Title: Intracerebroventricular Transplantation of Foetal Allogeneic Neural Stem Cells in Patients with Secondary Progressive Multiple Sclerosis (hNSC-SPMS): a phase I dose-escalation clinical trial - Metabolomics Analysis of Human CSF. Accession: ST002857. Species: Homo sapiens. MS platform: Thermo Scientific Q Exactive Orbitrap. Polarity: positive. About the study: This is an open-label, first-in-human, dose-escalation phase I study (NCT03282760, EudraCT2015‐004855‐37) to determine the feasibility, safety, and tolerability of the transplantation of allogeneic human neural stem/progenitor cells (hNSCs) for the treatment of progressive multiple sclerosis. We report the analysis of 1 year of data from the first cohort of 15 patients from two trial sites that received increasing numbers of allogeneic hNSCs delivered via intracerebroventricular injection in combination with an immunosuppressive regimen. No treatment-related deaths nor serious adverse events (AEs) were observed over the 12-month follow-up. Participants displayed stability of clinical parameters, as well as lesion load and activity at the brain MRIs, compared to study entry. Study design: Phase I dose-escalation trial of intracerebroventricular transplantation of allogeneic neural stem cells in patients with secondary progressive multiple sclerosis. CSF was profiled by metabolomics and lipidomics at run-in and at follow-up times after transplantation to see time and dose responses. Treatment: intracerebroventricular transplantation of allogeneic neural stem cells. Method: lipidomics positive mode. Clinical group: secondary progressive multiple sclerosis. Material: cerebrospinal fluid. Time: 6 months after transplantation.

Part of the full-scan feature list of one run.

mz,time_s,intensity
556.4422,260,1.6e4
285.1179,260,1.5e4
444.1507,260,1.5e4
194.0258,260,1.4e4
197.0791,260,1.2e4
167.1544,261,6.7e4
441.1759,261,3.5e4
342.1783,261,2.1e4
303.0524,261,1.9e4
161.0408,261,1.7e4
706.2102,261,1.6e4
501.0864,261,1.2e4
262.1501,262,1.3e5
220.1031,262,6.0e4
239.1009,262,3.1e4
204.1167,262,2.9e4
552.2088,262,1.1e4
413.2325,264,3.4e4
399.1656,264,1.8e4
170.1652,264,1.8e4
496.4210,264,1.7e4
379.1306,264,1.7e4
527.1862,264,1.7e4
526.1912,264,1.5e4
644.9328,264,1.4e4
155.1544,265,2.6e5
130.1592,265,1.1e5
417.1320,265,3.2e4
430.2439,265,1.7e4
266.1198,265,1.5e4
219.0740,265,1.4e4
169.1700,266,2.0e5
478.2809,266,5.0e4
170.1541,266,3.4e4
479.1857,266,2.8e4
238.1055,266,2.7e4
452.1233,266,1.8e4
762.4570,266,1.7e4
222.1005,266,1.5e4
221.1599,266,1.4e4
462.1611,268,6.2e4
493.1668,268,2.1e4
248.0506,268,1.6e4
220.1697,268,1.4e4
776.9904,268,1.2e4
198.2047,269,9.4e4
437.1388,269,6.4e4
290.0817,269,6.2e4
525.1892,269,4.8e4
257.1684,269,2.8e4
263.1522,269,2.4e4
156.1385,269,1.6e4
528.3228,269,1.5e4
519.2361,269,1.5e4
595.2026,269,1.4e4
244.1909,269,1.4e4
546.4005,269,1.3e4
153.1023,269,1.3e4
523.0966,269,1.2e4
288.0660,269,1.1e4
251.1280,270,5.8e4
720.4103,270,3.5e4
424.3636,270,1.7e4
460.1280,270,1.6e4
144.1020,270,1.1e4
271.0507,272,3.5e4
437.2374,272,2.8e4
472.1317,272,2.3e4
387.1805,272,1.9e4
197.0540,272,1.2e4
634.4526,272,1.2e4
469.0927,272,1.2e4
418.2226,273,1.4e5
274.2741,273,5.2e4
156.1578,273,2.5e4
367.3767,273,1.4e4
323.1643,273,1.1e4
204.0198,274,2.7e4
438.3792,274,2.5e4
473.2899,274,2.4e4
397.1420,274,2.3e4
470.0905,274,1.9e4
768.4112,274,1.6e4
452.3948,274,1.4e4
290.2691,275,3.2e4
225.2091,275,2.1e4
158.1541,277,1.7e4
401.1599,277,1.2e4
247.0508,278,1.6e5
448.9787,278,6.1e4
252.1675,278,4.7e4
184.1698,278,2.9e4
248.0348,278,2.9e4
628.9588,278,2.8e4
478.1919,278,2.4e4
316.9206,278,2.3e4
136.9403,278,2.0e4
313.1437,278,1.9e4
457.1993,278,1.8e4
382.9496,278,1.8e4
302.3054,278,1.7e4
575.1054,278,1.7e4
419.1286,278,1.4e4
168.0374,278,1.3e4
195.1857,278,1.1e4
546.9560,279,5.3e4
562.9296,279,2.8e4
694.9875,279,2.3e4
463.1629,279,2.1e4
710.9617,279,1.8e4
379.2024,279,1.3e4
171.1129,279,1.2e4
679.0140,279,1.2e4
461.2900,281,1.2e5
702.3999,281,3.5e4
493.2588,281,3.0e4
502.2358,281,2.7e4
211.1936,281,1.2e4
604.3273,281,1.1e4
401.1961,282,2.3e4
420.2649,282,2.2e4
193.0066,282,1.7e4
642.2105,282,1.6e4
678.3639,283,3.2e4
343.2957,283,1.6e4
459.1868,285,1.2e5
451.1198,285,6.6e4
209.2013,285,4.3e4
478.1386,285,3.8e4
430.2591,285,3.6e4
614.4838,285,1.6e4
361.1024,286,2.4e5
175.0644,286,1.5e5
218.0702,286,1.4e5
319.0556,286,1.3e5
235.1220,286,1.2e5
301.0449,286,1.1e5
237.1376,286,1.1e5
237.1012,286,1.1e5
342.0716,286,8.8e4
260.1537,286,8.0e4
146.1541,286,7.6e4
217.1115,286,7.1e4
249.2539,286,6.6e4
236.0727,286,6.5e4
475.1645,286,5.7e4
277.1690,286,5.7e4
279.1846,286,5.6e4
345.0996,286,5.3e4
204.0902,286,5.2e4
321.0803,286,5.0e4
239.1260,286,4.7e4
256.1845,286,4.4e4
241.1230,286,4.2e4
235.2383,286,4.2e4
199.0392,286,3.7e4
247.1141,286,3.7e4
258.1382,286,3.6e4
201.1086,286,3.5e4
255.1034,286,3.2e4
176.0232,286,3.0e4
264.1477,286,2.8e4
198.0803,286,2.7e4
222.0924,286,2.6e4
278.1277,286,2.5e4
266.1450,286,2.4e4
213.0566,286,2.3e4
205.0672,286,2.2e4
217.0419,286,1.9e4
181.0287,287,1.9e5
161.0661,287,1.8e5
178.0502,287,1.6e5
165.0512,287,1.6e5
140.0021,287,1.5e5
185.0826,287,1.4e5
159.0330,287,1.4e5
158.0119,287,1.4e5
218.1067,287,1.3e5
303.0779,287,1.1e5
241.0862,287,1.1e5
326.0940,287,1.1e5
225.1086,287,1.1e5
177.0801,287,9.6e4
241.0362,287,8.2e4
143.0553,287,8.1e4
158.0491,287,7.9e4
176.9833,287,7.6e4
160.0170,287,7.5e4
180.0455,287,7.3e4
140.9859,287,6.9e4
305.1101,287,6.6e4
319.0177,287,6.4e4
201.0975,287,6.3e4
158.9727,287,6.3e4
216.0911,287,6.3e4
179.0767,287,6.1e4
142.0351,287,5.2e4
195.0543,287,5.1e4
238.0613,287,4.7e4
261.1552,287,4.7e4
